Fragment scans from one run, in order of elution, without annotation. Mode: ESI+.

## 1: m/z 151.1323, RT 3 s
mz abundance
91.049 111
103.955 90
105.054 111
107.071 257
118.062 94
129.018 87
134.094 542
135.103 1000
136.106 304
151.132 281

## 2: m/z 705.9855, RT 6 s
mz abundance
337.954 139
359.911 128
583.024 130
602.018 221
640.970 125
644.008 1000
645.003 253
646.019 179
685.988 148
704.011 136

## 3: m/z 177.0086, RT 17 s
mz abundance
98.975 314
112.026 318
115.036 283
118.087 1000
125.072 244
131.001 934
134.006 531
136.023 849
140.000 244
146.064 279

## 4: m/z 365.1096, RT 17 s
mz abundance
149.012 428
177.008 671
192.040 428
193.992 454
198.985 408
203.052 1000
210.976 454
216.977 513
253.026 454
323.046 408

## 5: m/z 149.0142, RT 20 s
mz abundance
92.100 57
104.053 51
119.074 56
120.083 108
129.064 48
130.998 87
131.999 79
134.096 457
135.103 1000
136.106 71

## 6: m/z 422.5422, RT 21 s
mz abundance
131.002 1000
200.933 781
203.911 771
208.050 698
233.071 708
249.911 719
278.982 792
312.020 812
347.047 708
377.011 729

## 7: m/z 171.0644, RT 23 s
mz abundance
125.019 157
128.984 157
130.050 289
134.059 1000
135.027 143
149.006 155
152.071 801
159.032 148
168.990 231
171.062 836

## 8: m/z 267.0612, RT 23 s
mz abundance
136.061 226
137.046 1000
137.130 55
138.047 113
143.030 54
155.034 71
168.992 95
179.011 52
183.914 52
193.001 76

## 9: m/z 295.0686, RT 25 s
mz abundance
99.053 134
137.044 501
138.973 137
144.955 148
156.978 243
159.027 1000
160.026 138
174.991 238
261.018 144
276.005 143

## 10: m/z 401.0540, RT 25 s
mz abundance
156.980 288
159.027 440
162.998 309
174.991 303
181.008 1000
217.009 225
235.019 260
263.014 405
281.024 969
299.035 268

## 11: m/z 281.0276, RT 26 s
mz abundance
101.022 117
149.020 103
153.013 196
160.970 113
162.997 1000
181.008 547
217.006 191
235.021 104
236.018 108
263.013 383

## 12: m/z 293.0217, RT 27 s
mz abundance
110.975 322
137.047 265
138.969 283
144.960 399
156.982 1000
174.991 309
190.962 500
192.999 504
275.009 776
293.019 272

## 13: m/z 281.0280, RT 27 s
mz abundance
149.024 149
152.057 118
156.981 136
162.997 1000
165.001 124
179.016 152
181.008 787
217.005 159
244.998 109
263.012 450

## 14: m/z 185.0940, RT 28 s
mz abundance
112.040 74
114.091 125
116.975 76
120.027 77
124.063 73
137.073 120
138.003 140
157.096 103
158.101 104
185.092 1000

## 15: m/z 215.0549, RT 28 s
mz abundance
97.992 132
110.973 195
140.113 147
156.984 294
158.972 136
169.993 156
174.992 275
196.082 126
197.085 115
215.052 1000

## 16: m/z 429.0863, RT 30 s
mz abundance
156.980 552
174.991 677
175.994 106
193.001 438
215.057 110
229.049 222
275.007 1000
276.010 160
293.019 325
311.052 267

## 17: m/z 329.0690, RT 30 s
mz abundance
110.974 316
156.977 450
174.988 421
177.062 1000
178.019 162
193.001 208
227.018 154
272.962 152
311.053 248
327.233 189

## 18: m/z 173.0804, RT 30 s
mz abundance
94.997 87
101.021 136
110.974 151
112.080 100
117.009 109
126.084 120
128.052 100
130.965 148
146.059 151
173.077 1000

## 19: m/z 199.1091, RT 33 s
mz abundance
135.942 210
138.970 220
153.102 1000
155.116 233
156.979 356
174.990 300
181.098 622
182.096 210
197.127 235
199.105 734

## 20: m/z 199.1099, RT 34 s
mz abundance
125.069 158
138.971 140
140.961 141
150.965 124
153.102 662
154.071 125
156.980 163
181.096 699
197.131 227
199.107 1000

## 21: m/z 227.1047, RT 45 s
mz abundance
125.073 195
143.955 115
144.931 126
181.097 607
184.063 115
186.958 185
196.068 113
209.091 1000
210.094 175
227.104 294

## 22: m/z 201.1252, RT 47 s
mz abundance
107.009 107
117.063 117
153.106 173
155.113 147
156.099 155
158.960 119
173.127 570
174.129 115
196.985 114
201.122 1000

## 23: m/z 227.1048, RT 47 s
mz abundance
105.937 143
125.071 115
145.929 167
145.952 126
153.103 119
163.083 95
163.935 119
181.096 1000
182.101 278
209.090 906

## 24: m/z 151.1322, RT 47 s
mz abundance
93.069 51
107.049 63
109.084 50
119.072 73
120.080 61
132.002 95
134.096 351
135.104 1000
136.107 58
151.130 218

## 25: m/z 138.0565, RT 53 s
mz abundance
93.055 60
94.066 61
106.062 51
113.037 52
120.046 189
121.089 45
122.087 45
134.941 43
136.112 119
138.054 1000

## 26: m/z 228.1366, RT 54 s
mz abundance
111.091 53
113.106 188
128.951 51
141.103 581
141.961 72
163.939 84
167.111 52
169.096 262
211.107 1000
212.110 194

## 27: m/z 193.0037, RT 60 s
mz abundance
98.061 1000
135.006 589
135.108 536
146.022 509
146.067 527
146.996 714
161.054 589
174.993 652
176.004 589
176.075 554

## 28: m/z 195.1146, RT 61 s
mz abundance
95.975 47
98.059 287
101.950 46
103.054 47
116.992 49
124.118 57
134.020 50
151.093 49
168.113 56
195.112 1000

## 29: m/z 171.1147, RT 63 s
mz abundance
98.098 170
109.070 104
110.974 108
126.090 176
132.004 126
143.119 520
150.015 162
156.025 104
162.066 108
171.111 1000

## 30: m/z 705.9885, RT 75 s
mz abundance
329.003 136
420.995 165
540.180 145
582.016 140
602.023 285
640.984 145
644.011 1000
645.008 299
690.002 167
705.980 731

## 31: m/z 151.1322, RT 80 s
mz abundance
103.058 62
105.070 53
107.073 56
110.008 53
120.080 53
134.095 202
135.104 1000
136.106 82
138.026 56
151.131 284

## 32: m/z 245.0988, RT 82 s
mz abundance
141.065 192
143.066 148
168.963 154
171.121 238
197.091 1000
198.092 162
198.135 146
211.147 133
217.146 133
220.970 133

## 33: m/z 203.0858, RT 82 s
mz abundance
115.961 182
118.025 132
132.078 130
146.058 169
155.081 1000
156.086 213
158.963 145
160.952 130
169.012 135
188.071 269

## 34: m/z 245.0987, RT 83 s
mz abundance
141.065 265
142.018 74
142.068 83
143.068 142
151.088 81
153.017 78
162.116 97
197.091 1000
198.095 127
198.137 83

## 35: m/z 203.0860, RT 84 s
mz abundance
109.075 129
124.083 131
127.083 203
142.020 139
155.081 1000
156.082 295
160.034 131
184.119 137
186.963 141
203.083 217

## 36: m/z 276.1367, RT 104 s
mz abundance
84.962 87
120.081 381
186.094 155
214.920 98
231.113 380
232.113 111
251.997 88
259.106 1000
260.113 93
266.013 88

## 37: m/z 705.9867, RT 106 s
mz abundance
426.920 68
476.808 82
477.995 71
557.002 68
580.149 70
602.012 73
622.034 71
644.006 1000
645.010 127
705.981 192

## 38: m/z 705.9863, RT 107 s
mz abundance
352.923 115
478.008 130
555.953 122
565.176 108
579.977 117
582.013 122
602.020 281
622.037 184
644.007 1000
645.011 142

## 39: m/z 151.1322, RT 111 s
mz abundance
110.019 113
120.040 95
120.079 173
132.003 153
134.096 551
135.104 1000
136.108 303
140.036 105
149.040 105
151.130 304

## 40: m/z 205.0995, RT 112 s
mz abundance
103.053 170
114.041 149
120.080 1000
121.083 188
130.065 130
132.081 195
160.075 121
177.101 189
178.104 103
205.097 604

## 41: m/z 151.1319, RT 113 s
mz abundance
105.056 116
106.064 133
120.079 160
132.003 190
134.096 561
135.104 1000
136.025 142
136.107 147
149.040 222
151.129 323

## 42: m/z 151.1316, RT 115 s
mz abundance
91.057 91
93.071 88
110.011 93
120.080 114
132.001 136
134.095 335
135.104 1000
136.108 185
141.023 185
151.131 172

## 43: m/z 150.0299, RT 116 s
mz abundance
102.044 87
108.082 80
120.080 93
121.083 90
126.971 99
134.095 457
135.103 1000
136.109 312
141.031 173
150.033 87

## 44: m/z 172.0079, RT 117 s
mz abundance
111.982 345
130.830 109
132.002 288
140.056 91
150.030 436
151.012 99
152.953 91
153.995 655
155.000 89
172.005 1000

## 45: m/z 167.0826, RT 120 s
mz abundance
108.067 268
109.067 141
114.065 151
121.076 244
122.059 144
122.081 232
128.027 146
138.982 184
149.069 232
167.082 1000

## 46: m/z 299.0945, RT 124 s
mz abundance
101.003 148
160.033 81
219.112 138
235.075 161
257.247 237
271.096 170
277.116 216
279.109 81
281.078 295
299.091 1000

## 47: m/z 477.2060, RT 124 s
mz abundance
235.076 254
253.084 268
254.085 171
271.094 225
281.079 458
283.104 1000
299.090 623
300.094 202
317.101 536
477.200 279

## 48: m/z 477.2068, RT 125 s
mz abundance
235.075 66
253.085 92
271.095 117
280.097 72
281.081 213
283.105 1000
284.108 156
299.091 401
317.102 383
477.202 132

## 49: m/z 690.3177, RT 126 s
mz abundance
297.051 549
298.071 353
315.064 340
316.081 867
334.090 1000
465.182 337
493.171 769
494.189 495
497.172 333
512.201 997

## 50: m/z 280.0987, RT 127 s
mz abundance
149.032 405
151.019 425
153.041 464
186.090 399
197.129 778
219.115 601
235.076 536
243.116 536
261.125 1000
271.101 412

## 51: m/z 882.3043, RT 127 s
mz abundance
316.082 248
317.079 250
333.050 439
361.047 654
362.064 335
380.077 1000
575.156 454
622.181 831
623.183 459
687.432 233

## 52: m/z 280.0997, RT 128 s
mz abundance
136.077 90
149.037 69
153.064 88
155.078 89
162.034 70
193.023 103
219.108 119
243.113 102
261.120 366
280.096 1000

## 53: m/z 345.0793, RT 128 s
mz abundance
193.019 209
240.056 129
266.116 173
299.072 641
317.080 1000
318.083 154
319.073 138
335.088 759
336.091 199
345.075 476

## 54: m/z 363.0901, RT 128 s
mz abundance
283.100 488
299.078 584
317.083 510
333.050 358
335.091 404
341.104 295
343.111 268
345.073 547
361.044 514
363.088 1000

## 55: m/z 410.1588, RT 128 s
mz abundance
136.075 72
261.125 96
262.119 39
280.097 1000
281.099 46
299.070 122
307.101 47
317.081 188
335.087 115
369.232 43

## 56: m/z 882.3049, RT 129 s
mz abundance
333.054 862
335.056 513
335.083 330
361.048 581
362.063 588
380.075 1000
575.156 481
577.155 367
622.184 915
623.181 402

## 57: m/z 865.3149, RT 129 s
mz abundance
299.070 328
317.080 371
335.091 353
345.074 952
346.081 204
363.085 952
364.088 298
559.184 326
605.188 1000
606.196 527

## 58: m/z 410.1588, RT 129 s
mz abundance
107.048 65
136.074 102
233.131 56
261.123 109
280.097 1000
281.094 99
282.088 73
299.067 83
317.080 225
335.091 206

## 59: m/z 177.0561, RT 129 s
mz abundance
129.107 332
132.098 394
145.054 163
146.053 276
150.036 344
151.121 293
153.060 163
154.062 192
168.048 529
177.053 1000

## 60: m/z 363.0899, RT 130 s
mz abundance
107.047 265
209.001 284
299.066 391
317.083 583
333.052 270
335.090 1000
336.094 331
341.106 325
345.072 679
361.044 290

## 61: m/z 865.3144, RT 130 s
mz abundance
317.081 304
335.091 343
345.074 784
346.081 288
363.086 491
364.093 173
559.179 303
605.187 1000
606.195 304
607.187 185

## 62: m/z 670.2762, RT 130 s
mz abundance
261.120 188
280.096 1000
281.099 139
410.153 568
410.655 293
413.264 312
413.659 167
427.176 139
473.174 159
540.707 156

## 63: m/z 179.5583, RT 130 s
mz abundance
107.048 574
130.032 201
132.004 284
146.053 593
151.121 190
159.043 286
166.073 185
168.050 1000
169.219 183
177.053 899

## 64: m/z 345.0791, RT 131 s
mz abundance
107.047 151
163.076 228
193.028 175
283.102 149
299.071 607
317.080 1000
335.090 603
336.089 191
343.102 223
345.074 415

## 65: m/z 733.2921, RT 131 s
mz abundance
231.064 937
307.742 194
337.076 202
422.965 199
472.193 208
473.170 1000
474.109 179
474.170 500
475.168 263
644.007 491

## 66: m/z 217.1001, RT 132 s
mz abundance
128.055 181
130.063 98
143.071 154
144.080 1000
145.085 202
146.050 99
159.041 111
168.051 99
177.054 98
217.099 114

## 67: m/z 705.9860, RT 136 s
mz abundance
135.004 78
389.024 75
562.072 74
582.013 101
602.017 171
603.019 97
622.023 67
644.010 1000
645.013 146
657.969 67

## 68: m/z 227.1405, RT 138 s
mz abundance
103.947 123
113.966 121
133.105 126
136.109 150
144.929 109
151.053 109
152.033 120
163.938 181
225.073 132
227.137 1000

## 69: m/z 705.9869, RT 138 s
mz abundance
261.974 87
364.935 88
521.123 83
531.950 83
582.014 124
602.018 141
644.010 1000
645.013 180
688.016 84
705.977 298

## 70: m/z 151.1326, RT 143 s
mz abundance
105.066 84
110.002 87
110.973 86
116.938 101
120.082 139
132.004 102
134.096 594
135.102 1000
136.106 244
151.130 461

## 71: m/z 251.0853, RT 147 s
mz abundance
93.995 87
108.088 103
115.054 77
179.072 73
180.987 71
208.076 78
222.075 94
223.989 74
233.980 83
251.082 1000

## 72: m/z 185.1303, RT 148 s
mz abundance
112.111 192
114.088 101
126.966 61
128.060 78
140.105 482
156.055 46
157.135 326
161.041 44
169.072 82
185.128 1000

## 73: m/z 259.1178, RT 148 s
mz abundance
154.025 70
160.920 80
186.129 66
187.058 77
202.201 84
205.965 75
228.103 59
241.090 69
241.956 76
259.114 1000

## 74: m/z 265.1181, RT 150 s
mz abundance
91.057 524
171.086 256
175.083 256
180.893 282
200.066 296
201.136 260
203.078 563
204.080 260
224.892 249
245.093 1000

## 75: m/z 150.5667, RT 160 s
mz abundance
88.036 73
110.008 78
120.079 188
122.093 131
128.986 116
132.000 110
134.096 403
135.104 1000
136.106 204
138.057 75

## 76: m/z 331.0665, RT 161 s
mz abundance
219.043 226
237.054 585
251.080 1000
255.065 254
267.045 343
273.074 326
285.057 380
303.067 732
313.052 477
331.063 791

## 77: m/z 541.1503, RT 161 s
mz abundance
237.058 283
255.065 333
267.045 612
285.060 898
303.069 1000
313.053 324
331.064 676
495.140 639
496.142 334
497.135 197

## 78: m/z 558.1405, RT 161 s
mz abundance
255.068 267
267.045 428
285.056 502
303.069 567
330.043 277
348.052 1000
444.532 253
495.137 339
510.104 468
511.108 253

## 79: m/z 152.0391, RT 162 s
mz abundance
97.990 51
105.068 45
109.988 40
128.034 111
132.007 85
134.095 135
135.045 41
135.104 614
136.106 143
150.126 1000

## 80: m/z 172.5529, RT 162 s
mz abundance
119.030 251
128.037 390
132.004 300
134.024 381
137.041 722
143.032 255
146.047 275
152.037 1000
161.042 581
170.050 216

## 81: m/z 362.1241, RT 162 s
mz abundance
181.096 714
182.099 206
229.097 234
237.056 265
248.072 738
257.079 1000
259.079 180
285.057 248
303.071 302
362.122 222

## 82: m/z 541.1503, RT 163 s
mz abundance
219.041 297
237.056 289
267.045 504
285.058 623
303.066 668
313.054 351
331.061 835
495.140 1000
496.144 276
497.133 218

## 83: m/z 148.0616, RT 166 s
mz abundance
106.002 236
116.977 141
120.080 168
122.019 128
124.019 225
132.004 219
134.095 611
134.147 108
135.104 1000
146.057 110

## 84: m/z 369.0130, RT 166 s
mz abundance
129.049 561
257.050 488
288.986 789
313.936 496
328.228 1000
330.004 488
349.007 927
351.127 634
358.003 602
367.140 521

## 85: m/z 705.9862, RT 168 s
mz abundance
137.035 95
312.010 128
461.929 93
487.994 102
519.036 131
602.019 263
644.012 1000
645.014 192
667.974 95
685.970 104

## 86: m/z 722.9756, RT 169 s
mz abundance
319.045 140
332.104 148
500.982 128
560.521 130
563.031 163
581.910 155
583.020 160
644.007 1000
645.003 160
648.967 135

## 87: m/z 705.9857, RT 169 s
mz abundance
415.156 110
553.935 110
565.920 110
602.011 248
638.992 104
644.009 1000
645.018 223
677.130 121
685.952 140
705.981 336

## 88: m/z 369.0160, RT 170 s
mz abundance
146.994 869
147.112 776
208.122 776
306.951 803
327.244 803
339.654 842
348.681 803
349.008 895
358.015 1000
367.033 855

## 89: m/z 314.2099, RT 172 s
mz abundance
112.115 219
129.072 149
130.066 213
155.118 426
169.136 197
197.129 515
201.123 1000
239.024 138
271.012 129
314.208 605

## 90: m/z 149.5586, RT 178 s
mz abundance
107.005 108
110.975 88
112.959 91
120.036 111
120.080 279
132.003 293
134.095 680
135.105 1000
136.106 199
137.109 91

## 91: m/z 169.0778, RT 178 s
mz abundance
97.951 22
115.054 119
130.068 28
142.063 47
145.053 21
147.045 29
147.117 24
151.014 21
167.063 33
169.076 1000

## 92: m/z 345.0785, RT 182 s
mz abundance
244.061 200
262.074 161
280.097 252
283.105 153
299.064 234
317.080 717
335.091 1000
337.108 153
341.112 196
343.102 257

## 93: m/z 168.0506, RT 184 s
mz abundance
84.958 803
103.053 958
113.035 986
120.079 873
121.061 887
133.025 1000
138.038 817
139.017 789
144.027 944
149.062 831

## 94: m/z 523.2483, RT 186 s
mz abundance
285.089 583
285.111 525
295.095 566
303.119 423
313.106 725
329.075 482
331.116 674
493.210 421
505.230 1000
523.242 803

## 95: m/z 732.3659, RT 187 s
mz abundance
312.086 360
329.081 345
330.096 727
348.106 1000
493.208 354
521.206 680
522.219 645
523.217 336
540.232 797
541.232 302

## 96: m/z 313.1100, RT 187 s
mz abundance
101.002 316
180.039 258
233.123 358
273.117 260
285.115 307
291.129 486
293.126 284
295.094 405
303.124 593
313.106 1000

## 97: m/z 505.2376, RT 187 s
mz abundance
159.010 99
249.093 306
267.101 298
285.112 524
295.095 767
296.100 155
303.123 372
313.105 1000
331.117 975
332.122 231

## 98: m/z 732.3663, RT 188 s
mz abundance
312.087 428
329.078 161
330.096 627
348.107 1000
349.117 183
493.216 162
522.223 495
523.229 158
525.213 150
540.232 919

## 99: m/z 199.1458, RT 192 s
mz abundance
117.054 244
120.958 177
122.958 168
126.127 414
140.960 227
166.063 196
171.151 641
176.065 270
178.083 173
199.143 1000

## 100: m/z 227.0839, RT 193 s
mz abundance
123.002 92
154.063 407
155.066 94
181.077 1000
199.087 758
200.090 132
207.046 97
209.072 413
221.050 97
227.082 562

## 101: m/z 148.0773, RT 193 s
mz abundance
100.956 71
105.056 69
106.004 139
120.081 79
124.016 125
132.004 80
134.043 96
134.094 330
135.103 1000
136.107 87

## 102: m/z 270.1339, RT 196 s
mz abundance
98.065 191
111.122 142
128.063 136
168.134 174
201.037 142
208.992 155
211.144 280
248.127 348
257.132 149
270.132 1000

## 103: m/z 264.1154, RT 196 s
mz abundance
169.074 146
182.078 116
206.084 180
207.101 83
219.090 732
224.066 86
247.083 151
248.084 86
262.096 191
264.113 1000

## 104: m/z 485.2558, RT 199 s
mz abundance
162.031 115
183.147 103
211.145 87
247.118 82
255.108 86
274.104 106
291.128 85
293.126 116
483.255 606
485.249 1000

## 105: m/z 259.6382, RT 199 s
mz abundance
153.142 101
192.106 101
211.082 102
230.117 179
234.130 101
244.791 100
248.127 1000
249.089 132
257.135 499
258.136 147

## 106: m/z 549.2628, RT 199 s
mz abundance
211.144 345
285.112 426
295.095 616
313.106 900
331.117 975
338.195 1000
338.695 627
344.688 635
505.230 725
523.241 603

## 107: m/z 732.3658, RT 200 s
mz abundance
305.084 298
312.088 519
329.077 470
330.097 594
348.106 1000
521.207 456
522.219 624
523.214 281
525.201 305
540.232 812

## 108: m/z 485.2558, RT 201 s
mz abundance
162.033 181
211.145 123
245.125 129
250.119 138
293.126 212
352.161 131
358.201 127
466.240 127
483.254 457
485.249 1000

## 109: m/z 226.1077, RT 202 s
mz abundance
113.021 1000
121.104 802
143.958 635
167.142 938
173.067 802
175.037 656
180.003 656
181.949 698
199.058 750
221.053 656

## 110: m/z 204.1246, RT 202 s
mz abundance
101.038 122
101.949 184
123.033 110
151.985 113
158.117 1000
159.120 192
163.939 152
182.064 121
184.084 262
204.121 220

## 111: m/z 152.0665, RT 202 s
mz abundance
92.956 88
109.075 59
110.040 59
111.008 68
120.083 127
132.005 58
134.097 251
135.104 473
136.107 162
150.128 1000

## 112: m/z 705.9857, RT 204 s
mz abundance
262.990 151
329.079 131
448.023 97
487.457 103
518.011 103
631.278 123
644.005 1000
645.014 322
655.426 101
705.978 345

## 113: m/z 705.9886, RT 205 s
mz abundance
184.087 120
533.926 107
558.031 125
582.013 110
622.028 133
635.550 159
644.009 1000
645.005 176
665.851 127
705.984 198

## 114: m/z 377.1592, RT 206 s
mz abundance
115.903 58
158.010 53
186.871 54
211.144 54
216.087 1000
217.091 199
242.098 54
300.941 53
324.030 52
377.157 957

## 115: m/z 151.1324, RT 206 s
mz abundance
106.064 47
107.079 47
120.081 74
120.087 56
132.002 92
134.023 57
134.096 284
135.104 1000
136.110 147
151.129 250

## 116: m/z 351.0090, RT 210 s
mz abundance
187.084 235
189.066 318
246.094 256
281.134 271
285.158 642
303.166 392
318.986 250
328.293 225
331.161 1000
349.175 769

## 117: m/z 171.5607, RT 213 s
mz abundance
91.053 102
117.028 109
120.044 178
129.051 99
137.052 99
142.041 262
151.043 375
160.051 1000
161.054 140
169.057 757

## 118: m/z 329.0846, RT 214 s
mz abundance
177.020 212
267.110 206
283.074 681
284.079 135
286.283 161
301.086 1000
302.087 135
319.095 736
320.097 249
329.082 918

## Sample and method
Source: Actinomyces naeslundii
Mass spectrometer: maXis
Study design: Oral bacterial isolate Actinomyces naeslundii was grown anaerobically in SHI medium and sampled at several time points to profile secreted peptidic small molecules by LC-MS/MS. The design compares extracts at different growth times, with two replicates each.
Preparation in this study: Biofilm cultures extracted with ethyl acetate, then acetonitrile/methanol; UHPLC Kinetex C18 column, Bruker maXis qTOF, ESI positive mode, m/z 100-2000, data-dependent MS/MS.
Material: bacterial culture extract
Medium: SHI medium
Data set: Actinomyces naeslundi oral isolate
MassIVE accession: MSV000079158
